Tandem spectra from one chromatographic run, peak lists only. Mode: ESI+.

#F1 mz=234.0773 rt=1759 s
w below 5%: 51.044; 51.008; 53.930 | m 5-25%: 112.074; 205.122 | s 25-60%: 144.994; 234.076 | vs above 60% of base peak: 128.954

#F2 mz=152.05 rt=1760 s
w below 5%: 134.061; 89.966; 61.033 | m 5-25%: 59.074; 58.066 | vs above 60% of base peak: 152.048

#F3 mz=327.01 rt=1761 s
m 5-25%: 251.001 | s 25-60%: 174.993 | vs above 60% of base peak: 98.985

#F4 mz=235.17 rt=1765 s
w below 5%: 179.108; 103.935 | m 5-25%: 144.993 | s 25-60%: 128.954 | vs above 60% of base peak: 235.170

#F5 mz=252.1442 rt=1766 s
w below 5%: 241.987; 132.102; 212.831; 192.890; 190.172; 131.003; 71.078 | s 25-60%: 104.108; 98.985 | vs above 60% of base peak: 252.145

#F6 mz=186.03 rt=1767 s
w below 5%: 130.939; 138.056 | m 5-25%: 83.086; 128.954 | vs above 60% of base peak: 181.029; 163.019; 88.022

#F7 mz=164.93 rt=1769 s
w below 5%: 51.070; 61.891; 70.992 | m 5-25%: 160.046; 62.983; 137.030; 124.025 | s 25-60%: 119.019 | vs above 60% of base peak: 164.931; 142.035

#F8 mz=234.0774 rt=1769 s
m 5-25%: 112.074; 149.060; 205.121; 119.961; 73.091 | s 25-60%: 234.078 | vs above 60% of base peak: 128.954; 144.994

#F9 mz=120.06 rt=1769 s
w below 5%: 65.040; 91.055; 68.010; 65.020 | m 5-25%: 92.050 | vs above 60% of base peak: 120.056

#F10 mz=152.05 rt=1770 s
w below 5%: 89.061; 105.034; 107.086; 56.930 | m 5-25%: 59.074; 58.066 | vs above 60% of base peak: 152.048

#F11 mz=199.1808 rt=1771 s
w below 5%: 154.134; 95.062; 83.087 | m 5-25%: 69.071; 111.118; 175.985 | s 25-60%: 100.077 | vs above 60% of base peak: 74.097; 199.182

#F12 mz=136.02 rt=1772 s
w below 5%: 130.228; 116.692; 66.232; 128.263; 57.231; 53.069 | vs above 60% of base peak: 136.022

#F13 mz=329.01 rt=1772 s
w below 5%: 252.998; 251.001 | m 5-25%: 176.990 | s 25-60%: 174.993 | vs above 60% of base peak: 98.985

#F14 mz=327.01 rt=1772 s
w below 5%: 128.954 | m 5-25%: 251.000 | vs above 60% of base peak: 98.985; 174.993

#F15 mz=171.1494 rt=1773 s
m 5-25%: 83.086 | s 25-60%: 89.072; 72.045 | vs above 60% of base peak: 171.150

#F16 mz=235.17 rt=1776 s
w below 5%: 179.107; 57.071; 124.950 | m 5-25%: 144.994 | s 25-60%: 128.954 | vs above 60% of base peak: 235.170

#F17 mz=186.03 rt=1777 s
w below 5%: 128.954; 139.019; 130.939 | m 5-25%: 83.086 | s 25-60%: 88.022 | vs above 60% of base peak: 163.019; 181.029

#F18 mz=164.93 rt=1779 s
w below 5%: 154.140 | m 5-25%: 160.046; 62.983; 137.030; 124.025 | s 25-60%: 119.020 | vs above 60% of base peak: 164.931; 142.036

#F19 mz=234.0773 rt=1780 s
w below 5%: 66.945 | m 5-25%: 112.074; 88.023; 149.061; 205.124; 206.124; 103.130; 76.936; 231.919; 117.039; 110.844 | s 25-60%: 144.993; 234.078 | vs above 60% of base peak: 128.954

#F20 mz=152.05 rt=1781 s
w below 5%: 111.080; 134.061 | m 5-25%: 59.074; 58.066 | vs above 60% of base peak: 152.048

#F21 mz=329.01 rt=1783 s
m 5-25%: 176.990; 252.999 | s 25-60%: 174.993 | vs above 60% of base peak: 98.985

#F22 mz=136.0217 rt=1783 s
w below 5%: 115.266; 70.518; 68.694; 78.060; 69.107; 82.435; 63.160; 59.396 | vs above 60% of base peak: 136.022

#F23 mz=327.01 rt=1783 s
m 5-25%: 251.001 | s 25-60%: 174.993 | vs above 60% of base peak: 98.985

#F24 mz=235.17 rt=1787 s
w below 5%: 179.108; 104.135 | m 5-25%: 144.993 | s 25-60%: 128.954 | vs above 60% of base peak: 235.170

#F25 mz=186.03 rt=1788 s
w below 5%: 130.939; 83.086; 121.008 | m 5-25%: 128.954 | s 25-60%: 88.022 | vs above 60% of base peak: 181.029; 163.019

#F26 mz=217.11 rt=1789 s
m 5-25%: 111.045; 130.033; 212.827; 153.159; 193.826; 174.084; 90.937 | s 25-60%: 173.081; 155.070 | vs above 60% of base peak: 217.107

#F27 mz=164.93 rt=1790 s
w below 5%: 101.009; 101.970; 122.934 | m 5-25%: 160.046; 62.983 | s 25-60%: 119.019 | vs above 60% of base peak: 164.931; 142.035

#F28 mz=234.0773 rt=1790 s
m 5-25%: 149.060; 112.074; 205.123; 212.832 | s 25-60%: 144.993; 234.077 | vs above 60% of base peak: 128.954

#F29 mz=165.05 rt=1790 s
m 5-25%: 62.983; 160.046; 137.030; 90.913 | s 25-60%: 119.019 | vs above 60% of base peak: 142.035

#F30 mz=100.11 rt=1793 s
w below 5%: 89.098 | m 5-25%: 56.966; 58.030; 58.066 | s 25-60%: 55.055; 100.113 | vs above 60% of base peak: 83.087; 59.062

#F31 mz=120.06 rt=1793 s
w below 5%: 65.040; 60.077; 115.017; 50.072 | vs above 60% of base peak: 120.056

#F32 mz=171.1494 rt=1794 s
m 5-25%: 83.087 | s 25-60%: 89.072; 72.045 | vs above 60% of base peak: 171.150

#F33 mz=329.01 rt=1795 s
w below 5%: 252.998 | m 5-25%: 176.990 | s 25-60%: 174.992 | vs above 60% of base peak: 98.985

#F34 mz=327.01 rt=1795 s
w below 5%: 153.073; 144.918; 163.905 | m 5-25%: 251.002 | vs above 60% of base peak: 98.985; 174.993

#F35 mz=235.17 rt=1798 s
w below 5%: 179.108; 144.993; 207.047; 96.086; 170.799; 149.002; 85.879; 105.960; 131.103 | vs above 60% of base peak: 235.170; 128.954

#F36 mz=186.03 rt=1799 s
w below 5%: 142.070; 83.087 | m 5-25%: 128.954 | vs above 60% of base peak: 163.019; 181.029; 88.022

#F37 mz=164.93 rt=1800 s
m 5-25%: 160.046; 62.983; 137.029 | s 25-60%: 119.020 | vs above 60% of base peak: 164.931; 142.035

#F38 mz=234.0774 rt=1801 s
m 5-25%: 149.060; 51.042; 136.034; 217.258; 186.871 | s 25-60%: 144.993; 234.077 | vs above 60% of base peak: 128.954

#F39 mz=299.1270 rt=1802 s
m 5-25%: 243.065; 237.290; 212.838; 68.955 | s 25-60%: 130.939 | vs above 60% of base peak: 187.002

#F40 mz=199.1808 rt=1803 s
w below 5%: 95.061; 154.134 | m 5-25%: 69.071; 175.986 | s 25-60%: 100.077; 111.118 | vs above 60% of base peak: 74.097; 199.182

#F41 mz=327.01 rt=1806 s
m 5-25%: 251.001 | s 25-60%: 174.993 | vs above 60% of base peak: 98.985

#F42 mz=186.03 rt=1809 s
m 5-25%: 128.954 | s 25-60%: 88.022 | vs above 60% of base peak: 163.019; 181.029

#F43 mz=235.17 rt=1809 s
w below 5%: 179.107; 57.071; 124.017; 192.019 | m 5-25%: 144.993 | vs above 60% of base peak: 235.170; 128.954

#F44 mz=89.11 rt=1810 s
m 5-25%: 71.069 | vs above 60% of base peak: 72.082; 70.066; 72.045

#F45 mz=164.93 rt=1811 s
w below 5%: 143.985 | m 5-25%: 160.046; 62.983 | s 25-60%: 119.020 | vs above 60% of base peak: 142.035; 164.931

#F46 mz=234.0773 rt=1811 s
m 5-25%: 112.074; 205.124; 149.060; 124.953 | s 25-60%: 234.077 | vs above 60% of base peak: 128.954; 144.994

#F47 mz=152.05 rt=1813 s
w below 5%: 136.135; 71.891 | m 5-25%: 59.074; 58.066 | vs above 60% of base peak: 152.048

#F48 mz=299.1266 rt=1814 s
w below 5%: 69.006 | m 5-25%: 243.065; 212.817; 153.014; 291.979; 128.877 | s 25-60%: 130.939 | vs above 60% of base peak: 187.002

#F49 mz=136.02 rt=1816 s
w below 5%: 95.086; 83.013 | vs above 60% of base peak: 136.022

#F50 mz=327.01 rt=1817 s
m 5-25%: 251.001 | s 25-60%: 174.993 | vs above 60% of base peak: 98.985

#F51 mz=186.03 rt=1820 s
w below 5%: 128.954; 121.008 | s 25-60%: 88.022 | vs above 60% of base peak: 163.019; 181.029

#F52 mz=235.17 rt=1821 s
w below 5%: 179.107; 112.074; 185.957; 124.097; 227.059; 105.021; 56.044; 94.937; 52.945; 53.959 | m 5-25%: 144.993 | vs above 60% of base peak: 235.170; 128.954

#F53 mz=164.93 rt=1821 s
w below 5%: 61.020; 64.964; 64.985 | m 5-25%: 62.983; 160.046; 137.030; 70.935 | s 25-60%: 119.019 | vs above 60% of base peak: 142.036; 164.931

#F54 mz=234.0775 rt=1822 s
m 5-25%: 112.074; 149.061; 200.806; 179.106 | s 25-60%: 234.077 | vs above 60% of base peak: 128.954; 144.994

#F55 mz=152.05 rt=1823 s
w below 5%: 89.060; 95.087; 148.099 | m 5-25%: 59.074; 58.066 | vs above 60% of base peak: 152.048

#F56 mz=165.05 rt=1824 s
w below 5%: 74.939 | m 5-25%: 62.983; 160.046; 143.037; 161.127; 137.030 | s 25-60%: 119.020 | vs above 60% of base peak: 142.035

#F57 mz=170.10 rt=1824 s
w below 5%: 92.051; 83.086; 114.962; 141.917 | s 25-60%: 72.046 | vs above 60% of base peak: 170.097; 89.072

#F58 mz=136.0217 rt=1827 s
w below 5%: 62.983; 119.987; 130.900 | vs above 60% of base peak: 136.022

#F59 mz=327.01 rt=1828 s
w below 5%: 314.682 | m 5-25%: 251.000 | s 25-60%: 174.993 | vs above 60% of base peak: 98.985

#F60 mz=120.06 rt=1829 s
w below 5%: 74.061; 92.051; 68.962 | m 5-25%: 65.040 | vs above 60% of base peak: 120.056

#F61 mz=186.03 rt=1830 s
w below 5%: 139.018; 128.954 | s 25-60%: 88.022 | vs above 60% of base peak: 163.019; 181.029

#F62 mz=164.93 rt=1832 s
w below 5%: 107.950 | m 5-25%: 160.046; 62.983; 106.037; 124.024 | s 25-60%: 119.020 | vs above 60% of base peak: 164.931; 142.036

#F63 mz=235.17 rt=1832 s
m 5-25%: 144.993 | s 25-60%: 128.954 | vs above 60% of base peak: 235.170

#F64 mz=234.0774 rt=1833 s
m 5-25%: 112.074; 149.060; 88.023; 205.124; 89.997 | vs above 60% of base peak: 144.994; 128.954; 234.078

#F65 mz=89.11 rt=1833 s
m 5-25%: 71.069 | vs above 60% of base peak: 72.082; 70.066; 72.045

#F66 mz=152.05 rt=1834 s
w below 5%: 107.086; 59.907 | m 5-25%: 59.074; 58.066 | vs above 60% of base peak: 152.048

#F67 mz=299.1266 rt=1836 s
m 5-25%: 243.065; 217.943; 212.833; 114.961; 258.046; 95.080 | s 25-60%: 130.939 | vs above 60% of base peak: 187.002

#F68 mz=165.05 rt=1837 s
m 5-25%: 62.983; 160.046; 165.051; 124.025; 137.030 | s 25-60%: 119.020 | vs above 60% of base peak: 142.035

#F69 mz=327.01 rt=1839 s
m 5-25%: 251.001; 128.954 | s 25-60%: 174.993 | vs above 60% of base peak: 98.985

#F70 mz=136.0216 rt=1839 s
w below 5%: 66.926; 71.010; 95.087 | m 5-25%: 62.983 | vs above 60% of base peak: 136.022

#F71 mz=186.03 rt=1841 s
m 5-25%: 83.086 | s 25-60%: 88.022 | vs above 60% of base peak: 181.029; 163.019

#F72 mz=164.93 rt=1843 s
w below 5%: 54.937 | m 5-25%: 62.983; 160.046; 137.030 | s 25-60%: 119.020 | vs above 60% of base peak: 142.035; 164.931

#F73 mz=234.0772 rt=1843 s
w below 5%: 80.958 | m 5-25%: 112.074; 149.060; 221.049; 51.013; 68.006 | vs above 60% of base peak: 128.954; 144.993; 234.078

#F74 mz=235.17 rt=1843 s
w below 5%: 112.074; 212.830; 114.029; 180.874; 57.071 | m 5-25%: 144.993 | vs above 60% of base peak: 235.170; 128.954

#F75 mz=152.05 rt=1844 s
w below 5%: 109.102; 109.990; 112.944; 50.982 | m 5-25%: 59.074; 58.066 | vs above 60% of base peak: 152.048

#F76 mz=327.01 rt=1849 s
m 5-25%: 251.000 | s 25-60%: 174.993 | vs above 60% of base peak: 98.985

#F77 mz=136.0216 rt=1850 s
w below 5%: 62.983; 95.086; 63.925; 83.108; 56.958 | vs above 60% of base peak: 136.022

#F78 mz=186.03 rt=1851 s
w below 5%: 83.087; 128.954 | s 25-60%: 88.022 | vs above 60% of base peak: 163.019; 181.029

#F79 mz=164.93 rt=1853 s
w below 5%: 51.000 | m 5-25%: 119.020; 160.046; 137.030; 62.983; 124.025; 103.913; 53.022 | vs above 60% of base peak: 142.035; 164.931

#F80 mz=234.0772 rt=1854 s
m 5-25%: 149.060; 84.098; 151.884; 217.821 | s 25-60%: 112.074 | vs above 60% of base peak: 128.954; 144.993; 234.078

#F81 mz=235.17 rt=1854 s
w below 5%: 179.107; 210.755; 105.906; 67.959; 103.942; 70.029 | m 5-25%: 144.993 | s 25-60%: 128.954 | vs above 60% of base peak: 235.170

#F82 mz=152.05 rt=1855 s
w below 5%: 50.040 | m 5-25%: 59.074; 58.066 | vs above 60% of base peak: 152.048

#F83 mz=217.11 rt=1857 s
m 5-25%: 111.045; 144.993; 129.055; 104.017 | s 25-60%: 155.071 | vs above 60% of base peak: 217.107; 173.081

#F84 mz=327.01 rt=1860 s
m 5-25%: 251.001 | s 25-60%: 174.993 | vs above 60% of base peak: 98.985

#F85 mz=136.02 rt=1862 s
w below 5%: 110.592; 116.069; 74.175; 75.150; 66.164; 53.517; 51.156 | vs above 60% of base peak: 136.022

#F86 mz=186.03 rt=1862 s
w below 5%: 128.954 | m 5-25%: 83.086 | s 25-60%: 88.022 | vs above 60% of base peak: 163.019; 181.029

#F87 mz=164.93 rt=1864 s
w below 5%: 53.987 | m 5-25%: 62.983; 160.046; 153.979; 88.907; 155.059; 80.997; 96.104 | s 25-60%: 119.020 | vs above 60% of base peak: 164.931; 142.035

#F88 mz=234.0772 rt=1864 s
s 25-60%: 112.074 | vs above 60% of base peak: 144.993; 128.954; 234.077

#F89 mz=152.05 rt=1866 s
w below 5%: 89.061; 134.061; 109.102; 59.888; 142.813 | m 5-25%: 59.074; 58.066 | vs above 60% of base peak: 152.048

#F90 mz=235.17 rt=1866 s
w below 5%: 112.074; 158.178; 57.071; 145.997; 138.127 | m 5-25%: 144.993; 179.108 | s 25-60%: 128.954 | vs above 60% of base peak: 235.170

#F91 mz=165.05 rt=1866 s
m 5-25%: 160.046; 62.983; 137.030; 143.037; 88.033; 111.080 | s 25-60%: 119.020 | vs above 60% of base peak: 142.035

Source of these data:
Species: Sphingomonas_sp
Mass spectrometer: Q Exactive
Preparation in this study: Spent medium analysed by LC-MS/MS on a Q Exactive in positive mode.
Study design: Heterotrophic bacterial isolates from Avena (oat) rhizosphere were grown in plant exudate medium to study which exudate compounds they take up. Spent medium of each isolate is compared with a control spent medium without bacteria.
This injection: treatment: bacterial isolate incubation in plant exudates; material: spent medium; method: Q Exactive, positive mode, LC-MS/MS; strain: URHD0057
Title: Avena isolates exudates uptake
